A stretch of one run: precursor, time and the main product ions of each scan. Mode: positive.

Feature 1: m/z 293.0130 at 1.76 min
Other peaks (up to 25%)	174.9728; 191.0389; 132.9718; 210.9826; 276.0550; 161.0436; 191.0647; 253.0214
Main peaks (over 25%)	275.0526; 247.0570

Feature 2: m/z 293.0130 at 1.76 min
Other peaks (up to 25%)	191.0344; 276.0577; 219.0663; 98.9738; 247.0594; 249.0447; 256.0076; 264.0602; 132.9578
Main peaks (over 25%)	275.0537

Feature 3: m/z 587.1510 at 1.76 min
Other peaks (up to 25%)	258.9951; 263.0082; 496.9920
Main peaks (over 25%)	303.0135; 261.0086; 242.9948; 174.9646; 522.0574; 523.2772; 456.0636

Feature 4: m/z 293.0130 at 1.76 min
Other peaks (up to 25%)	249.0530; 264.0644; 219.0645; 201.0527; 276.0624; 247.0630; 261.0036; 265.0724
Main peaks (over 25%)	275.0555; 191.0316

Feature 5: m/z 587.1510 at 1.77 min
Other peaks (up to 25%)	213.0348; 457.0675; 261.0025; 242.9967; 456.0787; 188.9868
Main peaks (over 25%)	303.0135; 174.9727; 230.9925; 174.9590

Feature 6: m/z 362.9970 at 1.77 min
Other peaks (up to 25%)	258.1145; 261.0036; 347.0290; 200.9789; 289.0197; 346.0339; 240.0042
Main peaks (over 25%)	345.0183; 301.0256; 321.0152

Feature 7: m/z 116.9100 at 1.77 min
Other peaks (up to 25%)	113.8503
Main peaks (over 25%)	102.0181; 90.0343

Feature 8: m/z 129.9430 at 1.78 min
Other peaks (up to 25%)	103.0529; 104.0518; 116.0595; 102.0362; 105.0375
Main peaks (over 25%)	112.0387

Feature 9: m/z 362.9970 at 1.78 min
Other peaks (up to 25%)	174.9689; 317.0139; 317.0303; 325.1254; 171.0230; 230.9919; 172.0255
Main peaks (over 25%)	345.0208; 321.0162; 303.0108

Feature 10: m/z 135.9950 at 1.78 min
Other peaks (up to 25%)	55.9343; 98.9607; 109.0274; 119.0415; 121.0017; 128.9537; 122.0318; 118.0689
Main peaks (over 25%)	96.9616; 122.0228

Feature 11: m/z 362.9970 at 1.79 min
Other peaks (up to 25%)	345.0326
Main peaks (over 25%)	345.0111; 156.9576; 303.0153; 238.0463; 301.0239; 317.0178; 270.9074; 136.0603; 200.9846

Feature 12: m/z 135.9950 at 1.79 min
Other peaks (up to 25%)	122.0219; 98.9594; 103.9436; 97.9612; 95.0485
Main peaks (over 25%)	96.9619; 119.0339; 128.9487; 120.0278; 78.0321

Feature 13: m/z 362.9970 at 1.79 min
Other peaks (up to 25%)	174.9682; 188.9868; 185.9409; 200.9852; 317.0168; 189.9860
Main peaks (over 25%)	345.0209; 301.0289; 303.0033; 202.9929

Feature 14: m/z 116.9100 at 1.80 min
Main peaks (over 25%)	60.9898; 102.0160; 103.0582; 59.0746

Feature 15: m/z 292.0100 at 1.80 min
Other peaks (up to 25%)	247.0571; 276.0599; 264.0587; 265.0675; 261.0035; 248.0690; 252.9587; 219.0529
Main peaks (over 25%)	275.0525; 191.0332

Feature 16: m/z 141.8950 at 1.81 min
Other peaks (up to 25%)	124.9224; 125.0473; 100.9596; 121.0280; 121.0086; 125.9276; 120.0270; 123.0242
Main peaks (over 25%)	102.0139; 60.9854

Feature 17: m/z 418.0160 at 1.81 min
Main peaks (over 25%)	361.0152; 321.0221; 359.0311; 379.0226; 345.0215; 159.0215; 287.0011; 377.0546; 303.0107; 345.0695

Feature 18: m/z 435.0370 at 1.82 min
Other peaks (up to 25%)	303.0030; 171.0292; 361.0138; 322.1394; 417.0402; 349.0106; 293.0272
Main peaks (over 25%)	377.0076; 321.0137; 378.0019

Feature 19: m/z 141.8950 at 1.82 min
Other peaks (up to 25%)	102.9472; 60.9863; 120.0193; 123.0548; 100.9549; 115.0551; 113.9649
Main peaks (over 25%)	102.0120

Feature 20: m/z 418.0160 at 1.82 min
Main peaks (over 25%)	361.0137; 380.0189; 305.0114; 321.0192; 125.9521; 293.0141; 335.1897; 341.9826; 377.0350; 293.0299

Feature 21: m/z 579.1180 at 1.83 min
Main peaks (over 25%)	459.0488; 403.0614; 391.0255; 480.0892; 392.0336; 375.0211; 486.9888; 497.1446; 335.0225; 377.0289

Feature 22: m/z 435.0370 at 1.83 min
Other peaks (up to 25%)	395.0162; 358.9970; 303.0125; 378.0127; 417.0355; 322.0206; 305.0119
Main peaks (over 25%)	321.0195; 377.0120; 349.0118

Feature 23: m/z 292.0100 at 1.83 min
Other peaks (up to 25%)	207.0345; 247.0620; 191.0333; 250.0116; 219.0647; 188.9887; 246.0466
Main peaks (over 25%)	275.0541; 275.0374; 264.0604

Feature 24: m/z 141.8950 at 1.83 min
Other peaks (up to 25%)	60.9861; 120.0260; 85.0270; 120.0440; 101.9560; 73.9965; 123.0274; 123.9618
Main peaks (over 25%)	102.0127

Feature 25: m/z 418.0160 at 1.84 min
Other peaks (up to 25%)	349.0162
Main peaks (over 25%)	361.0138; 305.0185; 277.0259; 377.0062; 317.0264; 303.0122; 333.0222; 363.0334; 305.1312

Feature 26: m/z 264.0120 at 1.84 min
Main peaks (over 25%)	180.0364; 136.0632; 207.0334; 224.9897; 135.0296; 223.0282; 152.0472; 190.0574; 246.0754; 126.0335

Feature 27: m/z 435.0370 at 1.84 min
Other peaks (up to 25%)	395.0272; 402.2208; 361.0135; 305.0224; 293.0234; 277.0329; 417.0450; 303.0118
Main peaks (over 25%)	377.0063; 321.0199

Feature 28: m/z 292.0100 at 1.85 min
Other peaks (up to 25%)	247.0556; 264.0608; 191.0330; 201.0397; 276.0516; 231.0454; 207.0252; 250.9933; 190.0286
Main peaks (over 25%)	275.0544

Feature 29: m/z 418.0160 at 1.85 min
Main peaks (over 25%)	361.0112; 221.0094; 305.0219; 256.9768; 345.0134; 258.9959; 303.0153; 321.0221; 401.0565; 362.0110

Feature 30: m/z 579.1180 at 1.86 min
Main peaks (over 25%)	391.0222; 377.0455; 237.9757; 429.0452; 517.0299; 403.0640; 445.0737; 303.0259; 376.0317; 376.0787

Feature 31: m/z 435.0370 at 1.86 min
Other peaks (up to 25%)	293.0265; 359.0005; 349.0205; 303.0063; 395.0196; 322.0195; 277.0238; 361.0053
Main peaks (over 25%)	377.0072; 321.0193

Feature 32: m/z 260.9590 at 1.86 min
Main peaks (over 25%)	217.0277; 125.0107; 199.0229; 132.9973; 133.0784; 207.0271; 133.0069; 242.9928; 123.0392; 198.9669

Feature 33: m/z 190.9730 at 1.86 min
Main peaks (over 25%)	149.0228; 174.0409; 135.0454; 130.9953; 130.0484; 144.0605; 163.0462; 101.9892; 165.1305; 174.0291

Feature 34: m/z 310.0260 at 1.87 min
Other peaks (up to 25%)	180.0397; 236.0696; 136.0571; 218.0592; 274.0516; 207.0284; 181.0880
Main peaks (over 25%)	180.0876; 264.0625; 292.0545

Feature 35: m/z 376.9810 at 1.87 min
Other peaks (up to 25%)	335.0367; 335.1640; 360.0385; 289.0198; 273.0423; 261.0353; 333.1385
Main peaks (over 25%)	345.0213; 363.0278; 317.0223

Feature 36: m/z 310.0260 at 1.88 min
Other peaks (up to 25%)	136.0619; 274.0446; 265.0685; 246.0475
Main peaks (over 25%)	180.0870; 264.0633; 292.0598; 236.0688; 180.0393; 191.0358

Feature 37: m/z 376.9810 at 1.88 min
Other peaks (up to 25%)	363.0297; 291.0273; 301.0374; 335.1640; 289.0306; 224.9953; 87.0505; 335.1887
Main peaks (over 25%)	345.0156; 317.0210

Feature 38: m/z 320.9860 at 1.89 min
Main peaks (over 25%)	144.9579; 131.9509; 254.0212; 188.9800; 174.9671; 199.9763; 242.9951; 132.9563; 235.0138; 242.0595

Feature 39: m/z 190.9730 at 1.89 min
Main peaks (over 25%)	98.9485; 153.0289; 136.0511; 107.0439; 174.1517; 135.0467; 149.0231; 126.9454; 127.0373; 133.0060

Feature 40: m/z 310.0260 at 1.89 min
Other peaks (up to 25%)	236.0672; 275.0581; 191.0346; 274.0469; 152.0470; 265.0674
Main peaks (over 25%)	264.0635; 180.0862; 292.0572; 180.0424

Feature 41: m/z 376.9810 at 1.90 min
Other peaks (up to 25%)	289.0257; 261.0149; 215.0571; 273.0893; 337.1824; 361.0118
Main peaks (over 25%)	345.0174; 317.0222; 335.1658; 363.0273

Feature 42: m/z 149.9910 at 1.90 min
Other peaks (up to 25%)	121.0298; 121.0163; 93.0316; 97.0295
Main peaks (over 25%)	122.0626; 94.0636; 136.0407; 94.0731; 106.0642; 65.0410

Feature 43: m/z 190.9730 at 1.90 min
Main peaks (over 25%)	100.9694; 174.1508; 174.0333; 149.0159; 140.9865; 107.0508; 135.0405; 175.0199; 145.0121; 173.0010

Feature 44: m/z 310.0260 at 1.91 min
Other peaks (up to 25%)	264.0475; 191.0323; 275.0524; 207.0258
Main peaks (over 25%)	180.0870; 264.0641; 236.0617; 180.0425; 292.0605; 274.0459

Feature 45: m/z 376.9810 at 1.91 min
Other peaks (up to 25%)	335.0298; 363.0216; 363.0390; 132.9589; 289.0305; 360.0744; 331.0447
Main peaks (over 25%)	345.0173; 317.0216; 335.1651

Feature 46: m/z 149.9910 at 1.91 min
Other peaks (up to 25%)	122.0330; 65.0917; 81.0689
Main peaks (over 25%)	94.0628; 92.0487; 106.0641; 122.0600; 121.0231; 77.0369; 134.0360

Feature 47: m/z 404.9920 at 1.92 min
Other peaks (up to 25%)	301.0312; 321.0252; 346.0197; 371.0192; 229.2082; 273.0312; 349.0074
Main peaks (over 25%)	345.0202; 363.0278; 317.0206

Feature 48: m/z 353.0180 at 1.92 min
Main peaks (over 25%)	335.0312; 317.0245; 258.9507; 321.0230; 260.9887; 317.0138; 256.9938; 284.0166; 295.0076; 249.0174

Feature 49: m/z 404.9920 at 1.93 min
Other peaks (up to 25%)	317.0283; 301.0303; 246.0248; 363.0211; 258.0529; 363.0402; 342.9966; 346.0244; 321.0159
Main peaks (over 25%)	345.0173

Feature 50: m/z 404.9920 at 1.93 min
Other peaks (up to 25%)	317.0220; 301.0260; 321.0178; 289.0259; 319.0210; 346.0176; 319.0432; 373.0495
Main peaks (over 25%)	345.0164; 363.0282

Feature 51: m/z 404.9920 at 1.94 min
Other peaks (up to 25%)	321.0179; 301.0278; 257.9532; 346.0190; 266.9780; 289.0294; 278.0259
Main peaks (over 25%)	345.0179; 363.0272; 317.0242

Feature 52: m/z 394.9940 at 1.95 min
Main peaks (over 25%)	377.0053; 321.0109; 293.0273; 345.0218; 321.0254; 361.0169; 305.0176; 277.0323; 233.0764; 349.0139

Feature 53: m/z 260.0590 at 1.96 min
Other peaks (up to 25%)	195.0247; 245.1016; 227.0323; 148.9825
Main peaks (over 25%)	140.0689; 244.9988; 133.0011; 175.9568; 196.1028; 177.0376

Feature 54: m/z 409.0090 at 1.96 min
Other peaks (up to 25%)	346.0170; 349.0186; 317.0222; 301.0323; 303.0047; 328.9811
Main peaks (over 25%)	345.0177; 377.0085; 321.0169; 363.0340

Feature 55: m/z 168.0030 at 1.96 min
Other peaks (up to 25%)	122.0623; 151.0575; 96.9617; 130.0087; 100.0711; 128.9530; 130.9651; 94.0687; 94.0617
Main peaks (over 25%)	150.0543

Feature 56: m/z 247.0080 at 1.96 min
Main peaks (over 25%)	182.9937; 188.8984; 228.0336; 194.0409; 126.9904; 183.0208; 162.9820; 191.0293; 206.9141; 144.9179

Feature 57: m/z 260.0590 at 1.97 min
Other peaks (up to 25%)	140.0685; 228.0815; 242.0555; 184.0976; 160.9929; 199.0333; 93.0718
Main peaks (over 25%)	133.0033; 144.9885; 233.0563

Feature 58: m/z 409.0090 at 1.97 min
Other peaks (up to 25%)	328.9731; 346.0266; 301.0238; 317.0209; 363.0398; 293.0212; 261.0358
Main peaks (over 25%)	345.0181; 377.0119; 321.0178

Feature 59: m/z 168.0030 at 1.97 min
Other peaks (up to 25%)	151.0600; 128.9463; 122.0610; 130.0076; 94.0662; 96.9601; 128.9565; 106.0626; 86.0179
Main peaks (over 25%)	150.0548

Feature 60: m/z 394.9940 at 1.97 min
Other peaks (up to 25%)	292.9930; 305.0232
Main peaks (over 25%)	377.0083; 321.0131; 293.0241; 321.0269; 363.0295; 345.0160; 331.0034; 358.9967

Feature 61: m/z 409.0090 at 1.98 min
Other peaks (up to 25%)	317.0219; 358.9999; 363.0396; 349.0160; 277.0255; 346.0254
Main peaks (over 25%)	345.0181; 321.0193; 377.0081; 363.0262

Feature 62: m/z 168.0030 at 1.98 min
Other peaks (up to 25%)	96.9608; 130.0095; 122.0611; 151.0573; 94.0703; 106.0643; 94.0619; 88.9787; 128.9496
Main peaks (over 25%)	150.0542

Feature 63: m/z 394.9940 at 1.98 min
Other peaks (up to 25%)	361.0093; 378.0162; 277.0311; 249.0335
Main peaks (over 25%)	321.0178; 377.0080; 293.0289; 303.0070; 345.0215; 349.0135

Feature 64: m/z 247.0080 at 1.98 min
Main peaks (over 25%)	182.9886; 188.9094; 188.8998; 230.0510; 160.9576; 163.0268; 230.0378; 106.9893; 209.0015; 207.0217

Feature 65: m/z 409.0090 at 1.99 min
Other peaks (up to 25%)	349.0136; 317.0249; 303.0043; 346.0174; 293.0219; 305.0331
Main peaks (over 25%)	345.0200; 377.0095; 321.0199; 363.0302

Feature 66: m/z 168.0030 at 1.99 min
Other peaks (up to 25%)	151.0588; 96.9597; 128.9503; 130.0089; 106.0679; 94.0661; 122.0599; 149.0242; 86.0175
Main peaks (over 25%)	150.0551

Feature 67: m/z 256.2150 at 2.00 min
Main peaks (over 25%)	133.0029; 137.0643; 175.0333; 180.0645; 157.0049; 140.0681; 239.0427; 213.0724; 201.0761; 215.0223

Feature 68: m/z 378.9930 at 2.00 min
Other peaks (up to 25%)	317.0226; 346.0188; 301.0266; 363.0220; 289.0298; 363.0383; 319.0419; 335.0291; 345.1996
Main peaks (over 25%)	345.0183

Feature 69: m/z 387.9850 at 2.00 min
Main peaks (over 25%)	345.0178; 321.0182; 293.0048; 351.2098; 345.9943; 331.0035; 353.2223; 369.2313; 308.9804; 81.0658

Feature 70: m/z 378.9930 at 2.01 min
Other peaks (up to 25%)	363.0262; 346.0228; 317.0302; 301.0301; 361.0132; 305.0202; 335.0349; 289.0313; 261.0327
Main peaks (over 25%)	345.0154

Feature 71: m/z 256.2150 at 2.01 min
Main peaks (over 25%)	171.0202; 218.0105; 172.9697; 217.0154; 218.0226; 236.9947; 239.0545; 164.0258; 242.0964; 196.9992

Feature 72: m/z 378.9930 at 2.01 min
Other peaks (up to 25%)	363.0284; 317.0243; 346.0223; 289.0210; 301.0255; 323.9912; 335.0303; 341.2041; 188.0336
Main peaks (over 25%)	345.0177

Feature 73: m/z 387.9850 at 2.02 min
Other peaks (up to 25%)	326.1919; 321.2075; 329.0349
Main peaks (over 25%)	345.0191; 349.0173; 329.9851; 317.1995; 292.9936; 346.0206; 351.0639

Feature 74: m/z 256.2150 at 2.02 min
Main peaks (over 25%)	229.0436; 132.9996; 132.9399; 97.0297; 217.0059; 136.0698; 173.0613; 200.0846; 176.9242; 194.0345

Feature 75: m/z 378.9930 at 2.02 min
Other peaks (up to 25%)	363.0284; 301.0276; 289.0253; 346.0195; 345.1810; 335.0399; 293.1852; 318.9686
Main peaks (over 25%)	345.0182; 317.0205

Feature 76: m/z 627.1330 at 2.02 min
Other peaks (up to 25%)	609.0795; 136.9006; 511.8246; 573.0573; 196.9792
Main peaks (over 25%)	591.0678; 563.0724; 610.0848; 592.0786; 375.3494

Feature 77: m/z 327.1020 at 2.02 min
Other peaks (up to 25%)	157.0173; 289.0214; 290.0263; 312.1749; 172.8621; 257.9887; 276.0554; 210.9793; 289.0411
Main peaks (over 25%)	195.0990

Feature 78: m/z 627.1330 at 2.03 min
Other peaks (up to 25%)	576.0490; 456.0677; 531.2541; 524.0677; 317.0187; 591.0366
Main peaks (over 25%)	591.0700; 563.0779; 592.0636; 609.0805

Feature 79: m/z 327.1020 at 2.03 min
Other peaks (up to 25%)	309.1308; 261.1012; 289.0256; 283.0520; 246.8611; 172.9529; 234.9944; 177.0889; 172.8623
Main peaks (over 25%)	195.0965

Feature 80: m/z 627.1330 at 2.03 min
Other peaks (up to 25%)	610.0731; 582.0870
Main peaks (over 25%)	591.0726; 563.0734; 609.0875; 592.0696; 517.0740; 573.0582; 564.0655; 574.0638

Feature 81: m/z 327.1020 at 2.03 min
Other peaks (up to 25%)	177.0852; 172.8653; 196.1003; 239.0296; 313.1999; 289.0390; 213.0208; 307.0336; 202.8734
Main peaks (over 25%)	195.0980

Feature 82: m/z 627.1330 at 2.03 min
Other peaks (up to 25%)	563.0531; 592.0757; 535.0812
Main peaks (over 25%)	591.0719; 609.0788; 563.0728; 573.0661; 363.9812; 589.0082; 573.0380

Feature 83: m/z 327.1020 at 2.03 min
Other peaks (up to 25%)	177.0874; 289.0324; 213.9981; 215.0261; 268.9812; 275.0510; 210.0454; 70.0657; 154.9944
Main peaks (over 25%)	195.0991

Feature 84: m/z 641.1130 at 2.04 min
Other peaks (up to 25%)	625.0749
Main peaks (over 25%)	605.0512; 607.0587; 606.0493; 577.0630; 623.0562; 589.0498; 136.9994; 579.0668; 590.0351

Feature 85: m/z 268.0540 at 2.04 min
Other peaks (up to 25%)	137.0616; 226.0313; 119.0374; 91.0546; 171.0194; 178.0850; 165.0504; 187.0076; 225.0667
Main peaks (over 25%)	136.0627

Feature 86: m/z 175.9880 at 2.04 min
Other peaks (up to 25%)	149.0743; 106.9926; 150.0545; 78.9976; 77.0410; 114.0498; 158.0370; 120.0779
Main peaks (over 25%)	116.9769; 158.0020

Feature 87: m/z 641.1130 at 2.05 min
Other peaks (up to 25%)	589.0442; 589.0665
Main peaks (over 25%)	607.0716; 605.0468; 625.0789; 606.0519; 549.0575; 623.0540; 579.0800; 577.0477

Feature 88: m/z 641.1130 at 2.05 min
Main peaks (over 25%)	549.0612; 589.0496; 605.0535; 623.0625; 579.0690; 607.0573; 577.0540; 561.0654; 551.0709; 484.0224

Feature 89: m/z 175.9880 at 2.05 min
Other peaks (up to 25%)	158.0014; 63.0024; 96.9377; 137.9854
Main peaks (over 25%)	116.9777; 106.9911; 160.0368; 96.9615; 88.9819; 133.0605

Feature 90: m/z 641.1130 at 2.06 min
Main peaks (over 25%)	605.0508; 607.0579; 579.0685; 577.0490; 605.0330; 589.0521; 549.0527; 608.0785; 500.0587; 623.0643

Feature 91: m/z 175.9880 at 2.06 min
Main peaks (over 25%)	158.0049; 116.9769; 96.9618; 159.0479; 136.0607; 165.0432; 106.9942; 158.0392; 132.0606; 161.0452

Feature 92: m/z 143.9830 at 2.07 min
Other peaks (up to 25%)	102.0213; 88.9835; 60.9867; 104.0696; 128.0399; 99.0291
Main peaks (over 25%)	126.0364; 102.0123; 113.0300; 79.0008

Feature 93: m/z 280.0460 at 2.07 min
Other peaks (up to 25%)	266.0989; 202.0513; 219.0588; 237.0872; 151.9046; 178.0472; 241.0269; 188.9791
Main peaks (over 25%)	201.0459; 136.0629

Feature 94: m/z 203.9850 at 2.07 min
Other peaks (up to 25%)	166.1756; 132.0482; 172.0767; 188.0216
Main peaks (over 25%)	160.0531; 154.0588; 145.0015; 146.0931; 158.0379; 116.0622

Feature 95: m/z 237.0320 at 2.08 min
Main peaks (over 25%)	199.0145; 164.0311; 155.0154; 186.0463; 221.0482; 219.0176; 223.0576; 156.0232; 123.0457; 197.9415

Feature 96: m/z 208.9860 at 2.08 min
Other peaks (up to 25%)	152.0705; 192.0351; 135.0451; 163.0396; 134.0614; 137.0615; 147.0435; 169.0424; 193.0436
Main peaks (over 25%)	191.0338

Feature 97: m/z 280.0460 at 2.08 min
Other peaks (up to 25%)	198.8572; 266.1100; 202.0519; 266.0946; 239.0059; 123.0861; 242.0273; 193.9259
Main peaks (over 25%)	201.0438; 136.0610

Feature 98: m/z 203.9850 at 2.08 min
Other peaks (up to 25%)	187.0581; 174.0760; 116.0652
Main peaks (over 25%)	146.0890; 160.0578; 172.0734; 146.0962; 114.0477; 158.0411; 161.9968

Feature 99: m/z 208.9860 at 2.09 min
Other peaks (up to 25%)	152.0706; 134.0600; 192.0391; 147.0427; 137.0629; 164.0426; 163.0413; 114.9917; 150.0530
Main peaks (over 25%)	191.0331

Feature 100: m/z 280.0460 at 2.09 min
Other peaks (up to 25%)	266.0987; 202.0504; 173.0545; 242.0233; 266.0594; 187.0476; 137.0654; 213.9723
Main peaks (over 25%)	201.0452; 136.0614

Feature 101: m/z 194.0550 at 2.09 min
Other peaks (up to 25%)	176.0526; 179.0489; 177.0364; 135.0452; 150.0766; 151.0647; 179.0694; 136.0623; 155.9782
Main peaks (over 25%)	178.0729

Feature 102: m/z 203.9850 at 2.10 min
Other peaks (up to 25%)	165.0129; 166.9610; 129.0770; 122.9609; 189.0537; 90.0533; 167.0321
Main peaks (over 25%)	146.0927; 172.0703; 154.0618

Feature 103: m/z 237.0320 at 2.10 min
Main peaks (over 25%)	199.0154; 195.9327; 190.0245; 181.0188; 156.0214; 154.9857; 167.0236; 194.9575; 163.0401; 169.0169

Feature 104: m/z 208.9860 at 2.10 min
Other peaks (up to 25%)	152.0701; 134.0591; 192.0358; 135.0443; 137.0596; 140.0684; 163.0411; 165.0546; 169.0085
Main peaks (over 25%)	191.0338

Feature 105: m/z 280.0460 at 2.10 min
Other peaks (up to 25%)	202.0514; 173.0513; 264.0526; 263.0504; 213.8915; 239.0195; 265.0384
Main peaks (over 25%)	201.0441; 136.0625; 266.1011

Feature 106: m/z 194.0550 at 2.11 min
Other peaks (up to 25%)	136.0627; 179.0739; 151.0608; 152.0535; 135.0421; 176.0520; 169.0707; 135.0201; 181.0156
Main peaks (over 25%)	178.0735

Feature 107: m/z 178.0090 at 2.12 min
Main peaks (over 25%)	136.0614; 162.0802; 98.9623; 149.0487; 95.9739; 141.0150; 96.9606; 133.0493; 164.0408; 150.0778

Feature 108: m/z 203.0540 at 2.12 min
Other peaks (up to 25%)	87.0443; 188.0359; 173.0733; 165.0115; 161.0981; 163.0785; 145.0559
Main peaks (over 25%)	146.0917; 172.0728; 154.0625

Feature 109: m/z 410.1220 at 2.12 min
Other peaks (up to 25%)	329.9837; 305.0196
Main peaks (over 25%)	345.0160; 328.9767; 377.0032; 392.1330; 321.0197; 346.0221; 363.0314; 301.0250

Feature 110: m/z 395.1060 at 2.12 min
Other peaks (up to 25%)	345.0183; 321.0126; 377.0049; 359.0273; 333.1654; 293.0229; 167.0786; 362.0849; 251.7565
Main peaks (over 25%)	166.0714

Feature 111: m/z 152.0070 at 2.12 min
Other peaks (up to 25%)	135.0292; 124.0766; 113.9634; 135.0649; 72.9389; 68.0472; 92.0490; 59.0069; 110.0538
Main peaks (over 25%)	134.0608

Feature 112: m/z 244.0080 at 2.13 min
Main peaks (over 25%)	203.0100; 180.0610; 175.0187; 226.0215; 143.0312; 202.9688; 226.0347; 228.0772; 184.0203; 185.9966

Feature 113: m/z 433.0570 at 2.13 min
Other peaks (up to 25%)	395.0236; 293.0228; 303.0019; 305.0205; 359.0007; 378.0095; 349.0055; 303.1066
Main peaks (over 25%)	377.0058; 321.0192

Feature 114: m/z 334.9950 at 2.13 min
Main peaks (over 25%)	317.0266; 298.0927; 275.0561; 206.1049; 207.9678; 207.0248; 289.0298; 293.0277; 292.0458; 185.0496

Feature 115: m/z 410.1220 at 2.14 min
Other peaks (up to 25%)	328.9861; 369.9986; 321.0203; 364.0390; 347.0254; 265.0346
Main peaks (over 25%)	345.0170; 363.0304; 328.9675; 377.0044

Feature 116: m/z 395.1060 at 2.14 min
Main peaks (over 25%)	377.0054; 345.0199; 321.0179; 289.0319; 156.9947; 361.0020; 166.0752; 359.0395; 266.9954; 305.0281

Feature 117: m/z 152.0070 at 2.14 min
Other peaks (up to 25%)	113.9622; 135.0319; 106.0655; 136.0132; 125.0466; 79.0530; 77.0419; 136.0398
Main peaks (over 25%)	134.0586; 135.0643

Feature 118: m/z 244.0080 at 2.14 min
Main peaks (over 25%)	175.0205; 180.0623; 203.0129; 225.0313; 202.1073; 147.9258; 226.0157; 219.0698; 140.0184; 184.0156

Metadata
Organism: Lecanicillium psalliotae
Acquired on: Xevo TQ MS
Medium: brown rice
Strain: H35
Project: L psaliote H35 pure compared on three substrates
MassIVE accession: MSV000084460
